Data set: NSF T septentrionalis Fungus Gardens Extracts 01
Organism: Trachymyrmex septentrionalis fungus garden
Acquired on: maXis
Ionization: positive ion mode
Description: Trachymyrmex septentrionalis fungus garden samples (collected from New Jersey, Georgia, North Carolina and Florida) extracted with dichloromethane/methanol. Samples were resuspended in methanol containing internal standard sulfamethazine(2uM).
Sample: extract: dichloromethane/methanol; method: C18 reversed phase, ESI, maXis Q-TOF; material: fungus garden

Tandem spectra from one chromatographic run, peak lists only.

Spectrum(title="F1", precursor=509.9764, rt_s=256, mz=[479.2396, 463.7604, 438.2300, 437.1261, 424.7115, 395.4745, 386.4780, 368.9740, 365.1456, 346.9945, 339.6625, 284.1311, 253.9501, 232.1243, 221.1348], intensity=[77, 48, 57, 100, 49, 64, 75, 56, 67, 58, 53, 48, 64, 49, 63])

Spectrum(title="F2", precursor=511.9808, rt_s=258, mz=[507.2747, 481.2611, 477.9279, 438.1170, 437.1240, 416.7260, 391.1925, 375.2032, 342.1948, 335.1868, 330.9245, 302.9705, 277.0821, 213.1437], intensity=[67, 95, 62, 91, 78, 74, 100, 60, 62, 86, 62, 61, 64, 78])

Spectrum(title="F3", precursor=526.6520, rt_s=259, mz=[515.7579, 303.1448, 278.8067, 260.1374, 246.9880, 221.1393, 195.1237, 177.1105], intensity=[74, 70, 77, 89, 100, 93, 84, 81])

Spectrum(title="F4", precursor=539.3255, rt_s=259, mz=[534.2778, 526.2825, 516.2737, 483.9919, 479.2707, 435.2208, 419.2229, 413.0146, 409.1790, 383.7047, 380.8585, 360.2570, 331.1768, 259.1125, 232.1294, 199.1261], intensity=[73, 100, 61, 52, 55, 67, 51, 57, 74, 57, 91, 50, 61, 51, 53, 50])

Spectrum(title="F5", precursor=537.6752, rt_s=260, mz=[535.2892, 525.3127, 518.0216, 491.7637, 485.7663, 454.9515, 359.4311, 353.1753, 327.1948, 306.1751, 303.1450, 283.1747, 283.1126, 265.1624, 261.1352, 195.1350, 177.1111], intensity=[59, 53, 68, 54, 91, 66, 73, 84, 80, 54, 57, 53, 57, 70, 63, 53, 100])

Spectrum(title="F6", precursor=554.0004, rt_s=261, mz=[525.2874, 507.2714, 437.2327, 410.0580, 393.2124, 382.1214, 308.1459, 293.1480, 283.1704, 234.0867, 232.1278, 218.1047, 188.1050], intensity=[80, 47, 76, 48, 59, 49, 48, 50, 48, 49, 82, 77, 100])

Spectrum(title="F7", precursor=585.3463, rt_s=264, mz=[559.2938, 481.2612, 405.2124, 393.2054, 372.2308, 309.0085, 257.1092, 245.1461, 239.1465, 219.1195, 210.1111, 199.1279, 177.1107], intensity=[56, 36, 38, 44, 37, 47, 50, 39, 39, 44, 47, 47, 100])

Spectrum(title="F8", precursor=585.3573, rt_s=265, mz=[569.3091, 567.9745, 526.3047, 485.2720, 479.2357, 471.2495, 448.6816, 441.7430, 422.9847, 422.7774, 404.7502, 403.9860, 397.4818, 378.6714, 316.9592, 314.1493, 297.1611, 218.1013, 199.1254, 177.1217], intensity=[85, 69, 96, 71, 60, 59, 61, 69, 65, 67, 76, 85, 83, 69, 70, 72, 62, 78, 78, 100])

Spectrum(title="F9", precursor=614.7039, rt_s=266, mz=[605.7423, 592.3136, 591.3264, 567.2808, 497.2751, 482.2743, 481.2623, 479.2358, 459.0103, 452.8949, 399.2422, 317.0443, 305.1644, 288.1346, 222.1396, 221.1425, 188.1036, 187.0946], intensity=[83, 65, 68, 67, 100, 68, 82, 82, 58, 74, 63, 86, 58, 56, 66, 60, 61, 57])

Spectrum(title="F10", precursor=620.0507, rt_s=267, mz=[618.3558, 598.0167, 586.2410, 582.3170, 568.2120, 539.9966, 537.0822, 534.2692, 523.2795, 512.7979, 511.1712, 472.2556, 463.0030, 453.0000, 448.4787, 438.2400, 437.1227, 432.2949, 420.8830, 414.2733, 408.8091, 389.9679, 376.2051, 369.1588, 357.0598, 353.2380, 353.2127, 342.8711, 337.1078, 281.1586, 223.1452, 177.1118], intensity=[83, 84, 73, 89, 70, 82, 77, 78, 56, 58, 60, 59, 63, 55, 78, 97, 76, 58, 100, 72, 56, 86, 54, 64, 63, 64, 70, 61, 73, 65, 59, 67])

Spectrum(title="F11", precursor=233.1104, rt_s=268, mz=[233.1104, 191.1246], intensity=[100, 4])

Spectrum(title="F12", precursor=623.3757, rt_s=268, mz=[613.3332, 607.7388, 602.9986, 601.2977, 568.7898, 557.2918, 556.7822, 531.7447, 530.7867, 516.9459, 514.2253, 502.9259, 488.0247, 484.9779, 481.2623, 463.0208, 460.8658, 459.2722, 449.1735, 429.2627, 419.2340, 407.9542, 403.0833, 399.2596, 397.7054, 391.1875, 373.0089, 362.7042, 325.0276, 325.0031, 303.1506, 295.0594, 192.1473, 178.1292, 177.1129, 175.0871], intensity=[29, 17, 17, 36, 36, 28, 17, 19, 39, 19, 19, 18, 20, 18, 19, 20, 17, 19, 19, 22, 27, 21, 32, 19, 27, 19, 23, 17, 26, 19, 21, 21, 24, 25, 100, 34])

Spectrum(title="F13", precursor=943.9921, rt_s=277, mz=[943.9866, 868.4855, 850.7341, 846.8523, 846.1082, 841.8582, 816.1233, 812.6816, 806.1678, 785.4968, 742.9716, 738.8859, 736.7575, 733.7294, 715.2668, 697.5771, 661.7227, 653.9692, 622.5176, 614.9517, 604.7348, 589.1686, 552.1688, 549.2834, 538.9036, 520.8392, 508.9444, 437.7992, 416.9157, 400.0030, 396.9268, 384.2161, 382.1762, 326.0166, 314.1292, 204.0847], intensity=[100, 6, 7, 6, 5, 5, 6, 6, 5, 5, 6, 6, 6, 6, 7, 6, 5, 8, 13, 4, 7, 8, 4, 8, 10, 9, 5, 8, 8, 10, 10, 6, 6, 7, 7, 7])

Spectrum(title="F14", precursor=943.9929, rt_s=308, mz=[944.0051, 869.9757, 836.8275, 823.4177, 787.7809, 771.8696, 746.7584, 745.6611, 725.9871, 712.0005, 704.9597, 697.1318, 687.9272, 685.2666, 682.6499, 640.9686, 640.1803, 622.4456, 614.1204, 601.5329, 598.8994, 597.3759, 583.8925, 579.3724, 519.9037, 508.1861, 504.9297, 491.8242, 485.0516, 408.8922, 364.9384, 324.9992, 282.9200, 204.0677, 189.1598, 177.0370], intensity=[100, 10, 11, 8, 11, 10, 17, 18, 15, 23, 15, 10, 17, 9, 15, 13, 16, 18, 16, 11, 9, 19, 12, 11, 10, 12, 11, 16, 20, 12, 14, 11, 16, 18, 14, 19])

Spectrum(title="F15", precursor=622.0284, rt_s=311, mz=[622.0301, 611.3211, 589.1083, 586.8815, 569.4372, 566.9974, 548.9868, 540.0035, 536.0845, 498.8955, 483.1282, 480.9026, 472.7556, 448.9930, 444.9398, 425.1558, 417.9969, 416.9582, 393.1170, 330.9607, 327.0482, 300.1952, 300.1436, 252.0108, 244.2253], intensity=[100, 6, 6, 7, 5, 10, 5, 13, 10, 7, 6, 12, 14, 7, 6, 6, 9, 9, 9, 9, 9, 7, 10, 7, 11])

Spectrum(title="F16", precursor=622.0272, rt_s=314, mz=[622.0267, 594.8027, 550.8878, 548.1989, 540.0027, 528.1198, 521.0971, 521.0112, 513.1266, 507.0016, 497.8506, 489.8203, 486.2599, 482.2538, 470.0954, 456.4728, 451.0146, 439.2413, 423.8612, 421.0273, 412.8489, 403.1867, 403.0920, 396.9351, 390.2794, 381.8644, 379.0754, 368.9621, 332.9584, 320.9992, 265.7982, 262.9049, 258.8437, 247.9651, 239.1781, 218.1954], intensity=[100, 5, 14, 8, 23, 7, 8, 7, 6, 13, 5, 5, 8, 12, 5, 19, 12, 8, 5, 8, 11, 8, 10, 11, 9, 15, 8, 13, 16, 7, 7, 15, 11, 17, 11, 6])

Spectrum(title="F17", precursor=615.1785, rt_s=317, mz=[615.1771, 612.0673, 576.9828, 567.2025, 556.1545, 497.1470, 494.1794, 488.8627, 480.8678, 477.2419, 477.0981, 464.9789, 462.8596, 453.2612, 446.6868, 435.2409, 422.8189, 420.8761, 419.1486, 418.6815, 395.0154, 392.9131, 391.1887, 360.1889, 325.0596, 300.1747, 283.1743, 219.1095, 188.0990], intensity=[100, 6, 3, 6, 7, 5, 5, 5, 8, 6, 6, 8, 4, 2, 6, 4, 7, 4, 3, 10, 3, 5, 6, 10, 10, 3, 6, 10, 9])

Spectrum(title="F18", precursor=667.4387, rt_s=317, mz=[667.4405, 616.3735, 611.3055, 605.3240, 582.9979, 579.1857, 565.3750, 551.2867, 546.2397, 536.3242, 509.3497, 508.3501, 504.2457, 496.0600, 492.9991, 489.4957, 487.9208, 437.2748, 433.0139, 418.9991, 415.2047, 410.7260, 410.2969, 410.1860, 393.3411, 389.0977, 350.2441, 347.1793, 342.1606, 337.0317, 322.9557, 322.2509, 322.1663, 313.1717, 254.1876, 198.2163], intensity=[100, 15, 9, 11, 11, 15, 9, 12, 12, 10, 10, 22, 11, 14, 12, 12, 12, 31, 11, 17, 16, 18, 12, 13, 10, 10, 11, 14, 11, 11, 17, 17, 11, 9, 12, 10])

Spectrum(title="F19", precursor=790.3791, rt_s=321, mz=[410.1577, 409.1604, 389.1857, 388.1844, 387.1801, 281.1006, 268.1256, 267.1229], intensity=[5, 100, 6, 16, 78, 5, 8, 55])

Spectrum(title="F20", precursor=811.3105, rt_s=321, mz=[427.1360, 426.1422, 425.1370, 409.1705], intensity=[15, 27, 100, 8])

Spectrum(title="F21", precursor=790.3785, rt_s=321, mz=[705.2080, 650.6147, 541.6029, 483.0819, 455.9263, 409.1628, 389.1793, 388.1836, 387.1796, 282.1014, 268.1237, 267.1236, 215.0792], intensity=[6, 4, 5, 7, 5, 100, 6, 29, 88, 4, 12, 43, 5])

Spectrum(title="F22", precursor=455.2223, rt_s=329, mz=[455.2232, 433.2527, 420.9664, 418.2728, 417.2702, 413.0280, 387.0271, 381.0752, 379.2971, 346.9304, 337.2226, 333.0819, 330.1018, 328.7768, 295.0285, 286.2136, 285.8206, 274.9269, 273.1604, 273.1128, 269.8668, 269.1318, 250.1042, 213.0860, 200.0186], intensity=[100, 11, 9, 9, 12, 8, 8, 4, 9, 6, 13, 10, 11, 9, 10, 7, 4, 6, 9, 13, 8, 11, 11, 10, 13])

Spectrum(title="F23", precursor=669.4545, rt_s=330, mz=[669.4545, 651.4586, 625.0050, 623.4227, 601.0013, 596.0238, 557.3994, 556.3691, 554.9473, 549.0593, 538.3904, 538.3516, 524.9090, 510.3658, 509.0102, 481.2576, 480.2472, 477.9485, 460.9236, 459.6968, 448.8613, 443.4042, 439.2883, 418.0914, 413.2925, 410.1574, 378.2337, 366.2380, 353.2643, 352.2676, 325.2692, 324.2753, 237.2283, 230.0909, 225.0708, 216.0490], intensity=[100, 6, 6, 4, 7, 5, 6, 29, 4, 7, 4, 5, 5, 5, 4, 5, 5, 4, 6, 5, 5, 5, 7, 8, 5, 5, 5, 7, 4, 10, 5, 12, 4, 5, 6, 5])

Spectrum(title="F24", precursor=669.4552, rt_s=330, mz=[669.4545, 666.3647, 651.4347, 642.3335, 634.4661, 626.1539, 608.7623, 595.2105, 575.5015, 568.2971, 557.3830, 556.3745, 539.3619, 538.3630, 510.3654, 481.1001, 468.7177, 449.7672, 441.3015, 440.3062, 440.0167, 439.2968, 426.2700, 418.8772, 412.2984, 385.2016, 352.2584, 329.0092, 325.2912, 325.2562, 324.2641, 306.2553, 300.9684, 281.2310, 237.2307, 194.0324], intensity=[100, 3, 3, 2, 2, 2, 2, 2, 2, 2, 8, 17, 4, 5, 10, 3, 2, 2, 2, 3, 2, 6, 2, 3, 4, 2, 5, 2, 2, 3, 23, 2, 2, 3, 4, 2])

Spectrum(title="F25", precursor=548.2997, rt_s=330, mz=[541.9521, 510.7629, 503.0937, 459.2830, 456.2349, 451.2129, 449.9958, 449.1856, 446.9928, 442.1429, 431.1071, 424.3703, 424.2249, 423.2157, 421.7136, 409.1594, 404.9317, 385.4691, 385.1825, 374.1617, 370.9481, 370.2008, 356.1397, 354.9418, 350.1794, 350.1183, 345.1269, 335.1837, 331.1601, 330.1646, 317.1910, 307.1138, 246.9995, 228.9087, 199.1240, 196.0791], intensity=[10, 10, 7, 5, 5, 8, 7, 9, 6, 6, 13, 7, 8, 100, 7, 10, 6, 7, 5, 5, 6, 7, 8, 7, 13, 10, 4, 8, 10, 8, 7, 5, 5, 7, 26, 10])

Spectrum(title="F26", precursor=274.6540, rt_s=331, mz=[273.1094, 272.2515, 268.1047, 266.9434, 258.8239, 258.0182, 256.9272, 256.2646, 255.2493, 254.2458, 253.0356, 249.0828, 230.1392, 229.7899, 225.1001, 223.0839, 219.9409, 202.1132, 200.1230, 198.1257, 197.1077, 194.8624, 178.0948], intensity=[19, 9, 26, 11, 11, 11, 12, 8, 10, 8, 10, 11, 16, 5, 100, 8, 16, 15, 11, 15, 20, 11, 12])

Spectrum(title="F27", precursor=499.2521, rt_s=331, mz=[499.2500, 489.3106, 464.0040, 460.1586, 454.9540, 453.1209, 430.9658, 382.8292, 380.9545, 377.1483, 376.9282, 368.8636, 352.9256, 349.2191, 343.0800, 340.1916, 339.1717, 333.1631, 315.8780, 315.2436, 314.9235, 311.0435, 303.0240, 302.9950, 292.0073, 288.0906, 283.0179, 270.0940, 269.1523, 254.0172, 220.1691], intensity=[100, 2, 3, 3, 4, 5, 3, 4, 2, 2, 6, 3, 4, 4, 5, 6, 5, 5, 5, 4, 5, 4, 4, 4, 4, 5, 5, 4, 3, 4, 5])

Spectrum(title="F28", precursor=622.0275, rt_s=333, mz=[622.0273, 596.0408, 589.0212, 586.1479, 582.7247, 577.0464, 570.0241, 563.1050, 560.9632, 554.9691, 540.0101, 535.1674, 535.1261, 527.9030, 527.0558, 524.9401, 519.0776, 482.0904, 469.0057, 467.8828, 465.0633, 451.8462, 444.9723, 427.9823, 427.3557, 407.9663, 401.9276, 356.8518, 354.8026, 343.1796, 333.2057, 330.1610, 325.1194, 271.0388, 237.9462, 209.1163], intensity=[100, 8, 6, 5, 6, 6, 6, 10, 6, 9, 3, 7, 4, 6, 6, 5, 6, 4, 8, 13, 7, 9, 7, 6, 5, 10, 7, 10, 7, 6, 6, 8, 10, 10, 9, 13])

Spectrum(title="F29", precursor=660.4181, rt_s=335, mz=[639.3631, 599.4427, 599.0486, 561.1624, 496.8520, 465.3077, 460.1830, 443.0383, 420.9105, 412.2446, 403.2693, 401.1979, 394.2276, 384.1152, 375.9684, 366.2489, 366.2091, 361.1989, 338.2190, 326.2154, 325.2310, 325.2030, 311.0744, 307.2064, 301.1925, 290.1976, 274.1364, 256.1886, 239.1277, 238.1767, 238.1179, 237.1400, 228.1907, 221.1345, 217.1593, 199.1267], intensity=[15, 13, 13, 16, 16, 17, 13, 14, 17, 19, 13, 14, 43, 16, 16, 22, 16, 13, 14, 14, 15, 16, 17, 21, 17, 18, 12, 100, 17, 25, 13, 18, 12, 13, 15, 15])

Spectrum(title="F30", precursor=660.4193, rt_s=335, mz=[627.8948, 602.9438, 559.1293, 558.1381, 540.5498, 516.0356, 511.9980, 506.0288, 502.1978, 492.2551, 465.3127, 464.1394, 458.9914, 458.7716, 438.9133, 433.9901, 430.2501, 412.2443, 394.2280, 376.2187, 354.8948, 327.2126, 326.2119, 325.2138, 321.0106, 308.2029, 307.1928, 257.1284, 256.1898, 256.1271, 238.1788, 232.1726, 231.1662, 228.1937, 210.1151, 177.0851], intensity=[15, 17, 16, 16, 14, 22, 15, 15, 17, 14, 17, 15, 16, 19, 14, 18, 29, 45, 67, 19, 17, 20, 22, 43, 16, 27, 39, 15, 100, 41, 64, 24, 38, 38, 18, 17])

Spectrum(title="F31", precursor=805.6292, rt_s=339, mz=[725.0356, 595.7902, 556.1558, 445.1401, 404.3193, 403.3175, 385.3049, 379.9928, 374.9900, 367.2905], intensity=[5, 4, 5, 5, 26, 100, 28, 4, 4, 12])

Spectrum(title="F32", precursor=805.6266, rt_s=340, mz=[790.9638, 767.4964, 747.2399, 743.5137, 679.1364, 678.0972, 678.0104, 643.9623, 636.4346, 621.4540, 595.3149, 590.3248, 575.5168, 561.5300, 547.2020, 542.1741, 519.0447, 498.1966, 471.0511, 453.8888, 437.4817, 428.7470, 422.0336, 408.9964, 405.4147, 404.3199, 403.3170, 386.2865, 385.3041, 368.2860, 361.0932, 349.3188, 311.0516, 305.1140, 297.2047, 164.8907], intensity=[7, 6, 9, 8, 8, 8, 8, 8, 7, 7, 8, 7, 8, 7, 13, 7, 6, 8, 7, 13, 10, 8, 9, 7, 9, 28, 100, 12, 15, 9, 12, 10, 7, 7, 8, 7])

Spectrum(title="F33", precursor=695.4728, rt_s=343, mz=[695.4691, 693.2607, 687.0473, 677.4523, 624.0422, 607.1281, 602.9942, 602.6867, 594.9863, 592.9720, 588.0651, 582.3885, 578.8716, 577.3522, 563.3939, 536.3867, 488.8744, 486.4499, 465.2957, 449.9527, 449.0226, 433.0756, 431.2573, 415.3265, 413.1765, 409.1663, 405.2445, 378.2790, 361.1652, 360.9612, 350.2829, 343.1089, 328.0179, 264.1978, 245.1311, 226.9941], intensity=[100, 17, 12, 13, 17, 16, 17, 14, 14, 15, 16, 13, 12, 12, 13, 16, 13, 23, 21, 19, 21, 17, 14, 11, 14, 18, 18, 14, 18, 20, 20, 13, 24, 22, 23, 15])

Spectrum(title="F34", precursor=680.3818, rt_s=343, mz=[680.3859, 662.3869, 652.3839, 651.3625, 632.3240, 618.3796, 567.3058, 553.2631, 552.2576, 549.3108, 547.7964, 517.2922, 509.2484, 508.2243, 506.2801, 504.2687, 490.2229, 432.2151, 431.2614, 425.0249, 410.1804, 409.1647, 401.0523, 371.1674, 366.1466, 358.1232, 357.1437, 353.0227, 340.1151, 335.9510, 321.2159, 311.0141, 277.1678, 254.1848, 187.0692, 177.1267], intensity=[100, 6, 8, 4, 6, 7, 12, 9, 18, 4, 5, 4, 5, 6, 5, 4, 5, 6, 4, 6, 6, 16, 4, 5, 4, 6, 6, 4, 7, 8, 4, 5, 5, 5, 4, 4])

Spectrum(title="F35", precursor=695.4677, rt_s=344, mz=[695.4684, 637.2858, 611.9918, 583.3884, 582.3762, 580.9055, 570.2493, 568.3903, 564.3659, 553.0806, 549.9596, 536.3742, 518.3758, 510.9745, 504.7740, 473.0951, 467.2993, 465.3093, 461.1652, 444.9451, 437.3183, 437.1975, 435.6689, 427.1967, 417.2265, 410.1684, 409.1934, 396.1896, 393.1958, 361.2776, 350.2756, 335.2353, 326.0853, 256.1228, 251.1574, 237.0775], intensity=[100, 7, 8, 7, 17, 7, 7, 8, 9, 7, 9, 8, 6, 7, 7, 7, 7, 8, 7, 7, 6, 7, 10, 7, 9, 9, 28, 9, 6, 7, 16, 9, 10, 8, 10, 8])

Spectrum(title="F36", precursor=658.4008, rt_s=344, mz=[610.4086, 609.9246, 466.7275, 456.7253, 428.2641, 414.1384, 410.2298, 399.1865, 394.2345, 393.2220, 392.2143, 387.2172, 382.2373, 376.2203, 370.0080, 351.0499, 342.2155, 341.2067, 300.1315, 295.1988, 282.1080, 272.1902, 264.0995, 258.1075, 256.1303, 255.1727, 254.1741, 247.1559, 246.1397, 245.1921, 240.0964, 238.1778, 236.1716, 231.1704, 213.0888, 185.0902], intensity=[13, 12, 11, 10, 14, 11, 29, 16, 10, 10, 26, 10, 11, 15, 14, 11, 10, 24, 13, 11, 18, 34, 13, 17, 15, 23, 100, 10, 10, 16, 14, 14, 24, 25, 14, 10])

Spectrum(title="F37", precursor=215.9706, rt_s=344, mz=[181.9869, 180.9908, 180.0655, 180.0300, 179.9953, 167.9854, 167.0123, 166.9866, 165.9818], intensity=[23, 7, 6, 19, 100, 8, 17, 25, 12])

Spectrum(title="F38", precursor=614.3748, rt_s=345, mz=[497.2907, 465.2744, 455.2873, 447.2484, 420.2791, 401.2413, 385.2116, 384.2140, 383.2287, 367.2036, 366.2022, 356.2181, 349.1863, 348.1937, 338.2029, 321.1596, 312.1769, 297.1809, 295.1050, 293.1570, 280.1709, 279.1718, 270.1853, 269.1863, 257.1317, 256.1314, 251.1763, 250.0192, 246.1518, 231.1697, 231.0965, 228.1563, 210.1487, 187.1063, 183.0899, 182.1563], intensity=[9, 11, 19, 18, 11, 37, 16, 51, 10, 16, 99, 9, 12, 66, 24, 13, 9, 48, 10, 13, 15, 70, 9, 47, 17, 44, 29, 10, 9, 35, 9, 64, 100, 9, 9, 29])

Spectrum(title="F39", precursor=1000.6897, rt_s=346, mz=[409.3005, 388.3191, 387.3195, 371.3161, 370.3125, 369.3077, 351.2981], intensity=[5, 27, 100, 5, 15, 45, 11])

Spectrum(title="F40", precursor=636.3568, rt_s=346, mz=[636.3572, 620.3453, 619.3372, 618.3561, 609.9583, 593.3316, 592.3364, 574.3229, 524.2806, 523.2714, 522.3019, 509.7803, 505.2592, 504.3058, 503.8148, 494.8078, 479.2558, 477.3071, 434.2741, 426.2797, 425.4056, 425.2754, 425.1993, 410.1894, 406.1907, 388.9882, 378.1953, 376.7269, 375.2273, 340.1794, 336.1909, 319.1508, 277.0934, 233.0068, 229.1973, 201.1260], intensity=[100, 2, 3, 3, 2, 2, 2, 5, 4, 31, 2, 2, 4, 2, 4, 2, 2, 2, 4, 2, 2, 4, 3, 2, 2, 2, 3, 2, 2, 3, 2, 2, 2, 3, 2, 2])
